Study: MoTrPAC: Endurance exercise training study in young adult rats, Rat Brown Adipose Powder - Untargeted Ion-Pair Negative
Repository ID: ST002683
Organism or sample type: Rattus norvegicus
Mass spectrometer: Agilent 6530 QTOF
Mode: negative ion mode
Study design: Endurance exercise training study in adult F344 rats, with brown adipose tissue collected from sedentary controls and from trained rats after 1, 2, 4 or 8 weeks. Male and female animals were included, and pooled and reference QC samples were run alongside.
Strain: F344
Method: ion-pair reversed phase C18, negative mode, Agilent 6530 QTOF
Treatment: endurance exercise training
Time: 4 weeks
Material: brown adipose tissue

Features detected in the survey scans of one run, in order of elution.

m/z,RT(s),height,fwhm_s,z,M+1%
558.956,8,2.8e3,9,-,-
396.978,16,2.5e3,20,-,-
119.036,19,4.6e3,6,-,-
155.073,19,2.3e3,5,-,-
87.046,20,2.7e3,10,-,-
552.891,27,3.5e3,7,-,-
616.935,27,3.1e3,9,-,-
536.915,27,2.8e3,10,-,-
534.921,28,4.3e3,42,-,-
87.046,34,2.3e3,4,-,-
370.914,35,2.6e3,26,-,-
698.934,35,2.3e3,19,-,-
634.883,37,2.5e3,24,-,-
552.887,41,2.6e3,30,-,-
452.916,42,3.4e3,42,-,-
492.951,43,2.7e3,14,-,-
638.969,45,3.3e3,22,-,-
562.984,49,2.7e3,19,-,-
370.917,52,2.5e3,12,-,-
245.034,53,3.1e3,43,-,-
210.922,53,2.8e3,28,-,-
536.918,56,2.9e3,41,-,-
464.986,56,2.3e3,23,-,-
354.944,57,2.4e3,16,-,-
130.945,57,2.3e3,4,-,-
602.989,60,1.2e4,5,-,-
966.960,61,8.6e3,7,-,-
1148.941,61,4.4e3,7,-,-
982.989,62,5.7e3,5,-,-
1037.934,62,4.1e3,14,-,-
911.032,63,9.8e3,8,-,-
929.005,63,6.7e3,9,-,-
486.036,64,7.7e3,6,-,-
487.033,64,6.8e3,8,-,-
977.952,66,1.1e4,5,-,-
1007.901,66,9.5e3,5,-,-
1157.945,66,6.4e3,8,-,-
1114.956,66,6.1e3,9,-,-
1187.941,66,4.9e3,6,-,-
1098.961,66,4.9e3,7,-,-
1075.932,67,9.1e3,8,-,-
1032.928,67,4.8e3,4,-,-
1082.964,67,3.5e3,6,-,-
1125.972,67,3.4e3,8,-,-
143.027,68,3.6e3,8,-,-
1106.943,69,8.7e3,10,-,-
88.041,73,7.0e3,4,-,-
161.046,73,2.5e3,3,-,-
402.165,74,1.1e4,6,-,-
325.126,74,8.4e3,3,-,-
127.051,74,3.2e3,4,-,-
750.197,75,7.3e3,3,-,-
918.260,75,5.7e3,5,-,-
875.210,75,5.5e3,4,-,-
383.110,75,4.8e3,4,-,-
459.141,75,2.6e3,6,-,-
589.093,76,1.2e4,5,-,-
714.107,76,9.1e3,3,-,-
1000.227,76,5.2e3,4,-,-
81.954,76,3.1e3,7,-,-
521.032,76,3.1e3,5,-,-
971.206,76,2.6e3,4,-,-
866.159,77,1.2e4,4,-,-
1008.179,77,1.2e4,4,1,39
741.144,77,1.2e4,4,-,-
616.130,77,1.2e4,4,1,24
868.158,77,5.9e3,4,-,-
992.175,77,5.1e3,4,-,-
394.103,77,4.1e3,5,-,-
503.047,77,3.8e3,4,-,-
998.242,77,2.3e3,4,-,-
299.104,78,5.9e3,4,-,-
720.163,78,4.6e3,3,-,-
666.212,78,3.4e3,5,-,-
111.947,78,3.3e3,8,-,-
791.226,78,2.7e3,3,-,-
466.124,79,1.2e4,5,1,18
1018.285,79,1.1e4,4,-,-
622.185,79,5.3e3,4,-,-
304.071,79,4.8e3,8,-,-
339.064,79,4.3e3,7,-,-
895.267,79,4.3e3,3,-,-
595.148,79,4.2e3,4,-,-
255.077,80,1.2e4,4,-,-
1023.330,80,1.2e4,3,-,-
387.164,80,1.0e4,4,-,-
310.126,80,9.7e3,5,-,-
643.247,80,7.1e3,6,-,-
174.089,80,6.6e3,5,-,-
118.052,80,6.6e3,7,-,-
964.308,80,3.3e3,6,-,-
286.061,80,3.3e3,12,-,-
654.339,81,1.2e4,4,-,-
327.124,81,1.1e4,3,1,26
396.119,81,8.6e3,4,-,-
523.270,81,7.5e3,4,-,-
1045.010,81,6.3e3,5,-,-
334.082,81,5.7e3,5,-,-
845.344,81,5.4e3,3,-,-
426.131,81,5.1e3,4,-,-
839.289,81,5.0e3,5,-,-
277.060,81,4.6e3,4,-,-
131.082,81,4.2e3,5,-,-
472.179,81,3.1e3,4,-,-
166.030,81,3.0e3,4,-,-
628.176,81,2.8e3,5,-,-
157.037,81,2.7e3,5,-,-
89.025,81,2.4e3,9,-,-
283.115,82,8.6e3,5,-,-
410.146,82,3.7e3,5,-,-
189.089,82,3.4e3,4,-,-
345.099,82,3.3e3,4,-,-
430.149,82,2.8e3,4,-,-
98.008,83,8.2e3,5,-,-
114.057,83,5.3e3,4,-,-
411.097,83,4.1e3,4,-,-
271.106,83,3.7e3,9,-,-
169.009,83,3.7e3,4,-,-
431.197,83,2.9e3,4,-,-
360.155,83,2.4e3,4,-,-
665.215,83,2.4e3,6,-,-
139.985,83,2.3e3,4,-,-
542.217,84,1.0e4,4,-,-
59.015,84,9.6e3,20,-,-
313.129,84,9.1e3,4,-,-
307.074,84,5.1e3,5,-,-
103.041,85,4.1e3,4,-,-
735.228,85,2.9e3,3,-,-
447.135,85,2.6e3,7,-,-
637.215,85,2.5e3,5,-,-
299.139,86,9.2e3,9,1,19
168.044,86,8.0e3,6,-,-
406.149,86,6.7e3,5,-,-
243.064,86,5.6e3,5,-,-
269.123,86,3.7e3,6,-,-
214.181,86,3.6e3,9,-,-
418.137,86,3.6e3,11,1,39
448.094,86,3.5e3,5,-,-
693.185,86,3.5e3,4,-,-
368.079,86,3.1e3,4,-,-
647.165,86,3.0e3,5,-,-
430.092,86,3.0e3,5,-,-
267.111,86,2.5e3,4,-,-
57.036,86,2.4e3,10,-,-
417.132,86,2.4e3,10,-,-
294.030,86,2.4e3,10,-,-
279.073,87,9.1e3,11,-,-
121.089,87,6.9e3,7,-,-
349.092,87,6.4e3,9,1,22
112.988,87,6.0e3,9,-,-
99.009,87,5.6e3,11,-,-
346.055,87,3.2e3,19,-,-
260.149,87,3.0e3,8,-,-
488.153,87,2.4e3,7,-,-
295.048,87,2.4e3,8,-,-
173.010,88,1.0e4,12,-,-
198.075,88,8.8e3,11,-,-
331.119,88,7.0e3,7,-,-
129.020,88,5.7e3,10,-,-
296.135,88,5.4e3,10,-,-
142.999,88,4.2e3,9,-,-
111.009,88,4.0e3,7,-,-
431.094,88,3.8e3,10,-,-
343.163,88,3.3e3,5,-,-
337.136,88,2.9e3,5,-,-
346.083,88,2.6e3,7,-,-
470.179,88,2.4e3,7,-,-
274.061,89,7.1e3,12,-,-
292.034,89,4.9e3,10,-,-
413.124,89,3.8e3,8,-,-
232.012,90,2.8e3,11,-,-
456.040,90,2.6e3,8,-,-
356.065,91,4.2e3,11,-,-
239.115,91,3.5e3,15,-,-
374.037,92,3.6e3,12,-,-
313.011,92,2.8e3,10,-,-
361.076,92,2.7e3,10,-,-
377.044,93,2.4e3,11,-,-
332.039,93,2.3e3,12,-,-
669.143,93,2.3e3,13,-,-
506.143,94,2.7e3,8,-,-
314.028,95,4.6e3,16,-,-
464.098,96,7.2e3,8,-,-
605.117,96,3.7e3,9,-,-
627.097,96,3.5e3,11,-,-
486.079,96,2.6e3,16,-,-
318.986,96,2.6e3,18,-,-
788.184,96,2.3e3,13,-,-
281.031,97,6.2e3,10,-,-
222.015,97,5.2e3,15,-,-
768.115,97,2.4e3,9,-,-
303.013,98,1.1e4,11,-,-
444.031,98,4.9e3,8,-,-
466.013,98,3.3e3,10,-,-
378.998,98,3.2e3,10,-,-
460.002,98,2.8e3,13,-,-
255.953,98,2.8e3,9,-,-
274.021,98,2.6e3,9,-,-
385.013,98,2.5e3,13,-,-
383.097,100,4.0e3,7,-,-
400.984,100,3.7e3,10,-,-
298.003,100,3.2e3,12,-,-
422.966,100,2.3e3,8,-,-
401.987,101,3.6e3,13,-,-
286.982,101,2.3e3,12,-,-
477.972,101,2.3e3,13,-,-
319.984,102,7.0e3,9,1,15
243.062,102,3.3e3,11,-,-
337.956,102,3.0e3,11,-,-
333.121,102,2.4e3,8,-,-
308.965,103,2.4e3,12,-,-
245.031,104,3.5e3,7,-,-
269.010,104,2.6e3,10,-,-
193.023,105,3.1e3,9,-,-
282.053,106,6.4e3,5,-,-
211.001,106,6.0e3,11,-,-
311.046,106,4.5e3,9,-,-
440.043,107,2.4e3,6,-,-
389.037,107,2.4e3,10,-,-
395.062,108,8.8e3,8,1,21
406.009,108,6.8e3,10,-,-
328.107,108,5.8e3,7,-,-
290.055,108,2.5e3,9,-,-
295.040,109,5.3e3,9,-,-
559.068,109,5.2e3,8,1,26
484.090,109,4.6e3,7,-,-
326.002,109,4.0e3,15,-,-
401.079,109,4.0e3,7,-,-
566.095,109,3.2e3,6,-,-
483.082,109,3.1e3,8,-,-
287.963,109,2.7e3,8,-,-
572.018,109,2.7e3,6,-,-
571.020,109,2.3e3,9,-,-
477.066,110,7.5e3,8,1,26
324.005,110,6.0e3,10,-,-
413.035,110,5.8e3,7,-,-
563.999,110,5.2e3,9,-,-
495.038,110,5.2e3,7,1,31
394.052,110,5.1e3,10,-,-
233.021,110,4.5e3,8,-,-
464.021,110,4.0e3,12,-,-
646.000,110,4.0e3,8,-,-
415.032,110,2.8e3,8,-,-
553.048,110,2.6e3,9,-,-
648.097,110,2.4e3,6,-,-
470.039,111,8.4e3,10,1,24
488.011,111,6.9e3,10,-,-
552.042,111,4.4e3,11,-,-
263.985,111,4.0e3,10,-,-
312.050,111,4.0e3,10,-,-
577.041,111,3.9e3,8,-,-
570.014,111,3.7e3,11,-,-
490.010,111,3.4e3,12,-,-
476.058,111,2.7e3,10,-,-
659.045,111,2.6e3,8,-,-
523.979,111,2.6e3,13,-,-
641.072,111,2.4e3,7,-,-
663.976,111,2.3e3,16,-,-
372.058,111,2.3e3,7,-,-
486.010,111,2.3e3,10,-,-
481.990,112,4.5e3,25,-,-
286.104,112,3.6e3,11,-,-
546.024,112,3.5e3,12,-,-
408.006,112,3.2e3,12,-,-
146.966,112,2.7e3,11,-,-
483.989,112,2.6e3,31,-,-
206.010,113,4.1e3,17,-,-
565.995,113,2.3e3,15,-,-
305.023,114,4.9e3,20,-,-
318.979,114,3.1e3,8,-,-
61.989,114,3.0e3,15,-,-
316.979,115,8.0e3,23,-,-
143.992,115,4.0e3,24,-,-
478.986,115,3.7e3,8,-,-
532.927,115,3.1e3,18,-,-
572.944,115,2.7e3,10,-,-
364.000,115,2.4e3,19,-,-
340.995,116,2.8e3,17,-,-
598.956,116,2.8e3,17,-,-
494.941,116,2.5e3,9,-,-
352.950,116,2.3e3,12,-,-
516.955,117,4.4e3,17,-,-
434.951,117,3.6e3,18,-,-
201.026,117,3.0e3,29,-,-
236.972,118,8.3e3,36,1,13
518.951,118,2.3e3,17,-,-
498.980,119,4.8e3,16,-,-
387.027,119,4.1e3,26,-,-
504.998,119,2.9e3,17,-,-
614.988,119,2.6e3,18,-,-
283.029,119,2.4e3,29,-,-
392.966,120,7.6e3,20,-,-
562.988,120,4.5e3,18,-,-
252.969,120,3.3e3,11,-,-
614.929,120,2.8e3,15,-,-
464.015,120,2.7e3,10,-,-
422.999,121,3.9e3,16,-,-
514.958,121,2.7e3,15,-,-
658.949,121,2.6e3,18,1,54
590.938,121,2.4e3,9,-,-
632.958,121,2.4e3,14,1,44
494.944,121,2.3e3,12,-,-
374.993,122,1.1e4,20,-,-
474.969,122,1.0e4,19,1,22
375.021,122,8.7e3,11,-,-
414.976,122,7.2e3,10,-,-
621.002,122,5.3e3,16,-,-
574.952,122,4.5e3,20,1,34
562.986,122,4.3e3,17,-,-
554.991,122,3.0e3,10,-,-
732.939,122,2.6e3,18,-,-
378.907,122,2.5e3,14,-,-
456.997,122,8.6e3,18,-,-
332.975,122,6.0e3,11,1,18
545.015,122,5.5e3,17,-,-
318.976,122,3.7e3,16,-,-
592.938,122,3.6e3,16,1,44
656.955,122,3.5e3,20,-,-
394.962,122,3.3e3,18,-,-
451.009,122,3.1e3,11,-,-
580.984,122,3.1e3,17,-,-
232.869,122,2.9e3,23,-,-
714.954,122,2.8e3,15,-,-
533.012,122,2.7e3,11,-,-
432.953,122,2.5e3,12,-,-
672.942,122,2.4e3,10,-,-
674.940,122,2.3e3,13,1,57
397.005,123,1.2e4,10,-,-
480.985,123,9.7e3,18,-,-
556.972,123,9.5e3,18,1,29
250.972,123,8.3e3,11,-,-
293.020,123,5.2e3,10,-,-
416.975,123,5.1e3,16,-,-
496.975,123,4.7e3,12,-,-
490.965,123,4.5e3,10,1,32
293.050,123,4.5e3,9,-,-
315.003,123,4.3e3,11,-,-
492.954,123,4.2e3,11,-,-
451.037,123,3.0e3,9,-,-
274.949,123,2.8e3,9,-,-
359.015,123,2.6e3,23,-,-
534.923,123,2.5e3,18,-,-
282.027,123,2.4e3,9,-,-
398.982,124,1.1e4,20,1,24
539.000,124,7.6e3,17,1,26
638.974,124,6.2e3,16,1,27
321.019,124,6.2e3,9,-,-
479.000,124,5.3e3,10,-,-
510.935,124,5.1e3,15,1,34
572.963,124,4.0e3,11,-,-
408.964,124,3.4e3,11,-,-
654.959,124,3.0e3,11,-,-
296.901,124,3.0e3,16,-,-
720.976,124,2.9e3,17,1,47
220.008,124,2.9e3,11,-,-
450.922,124,2.7e3,19,-,-
403.017,124,2.6e3,11,-,-
627.017,124,2.6e3,16,-,-
590.944,124,2.5e3,10,-,-
472.988,124,2.4e3,9,-,-
482.985,125,4.6e3,23,-,-
232.999,125,3.9e3,11,-,-
508.938,125,3.0e3,9,-,-
703.003,125,3.0e3,15,-,-
382.012,125,2.5e3,21,-,-
410.948,125,2.5e3,9,-,-
378.011,127,2.5e3,4,-,-
420.058,128,6.2e3,5,-,-
458.102,128,3.0e3,4,-,-
502.057,128,2.7e3,5,-,-
442.039,128,2.7e3,5,-,-
166.051,128,2.7e3,7,-,-
338.056,129,7.1e3,12,-,-
356.029,129,3.5e3,11,-,-
509.105,129,2.6e3,12,-,-
573.135,129,2.5e3,10,-,-
409.129,130,8.7e3,11,1,21
562.206,130,5.6e3,9,-,-
262.070,130,5.3e3,12,-,-
189.097,131,6.4e3,8,-,-
339.163,131,4.3e3,8,-,-
568.224,131,4.2e3,10,-,-
405.104,131,3.8e3,10,-,-
733.245,131,3.1e3,7,1,49
361.141,131,2.7e3,7,-,-
644.210,131,2.6e3,9,-,-
473.062,131,2.5e3,11,-,-
638.095,131,2.5e3,8,-,-
783.224,131,2.3e3,6,-,-
289.184,132,8.9e3,7,-,-
639.299,132,5.2e3,7,-,-
633.279,132,5.1e3,7,1,36
415.147,132,4.7e3,10,-,-
683.265,132,4.3e3,7,1,35
536.207,132,4.1e3,7,1,39
651.251,132,3.9e3,7,1,40
392.152,132,3.1e3,8,-,-
689.282,132,2.8e3,9,-,-
384.134,132,2.7e3,8,-,-
548.154,132,2.7e3,6,-,-
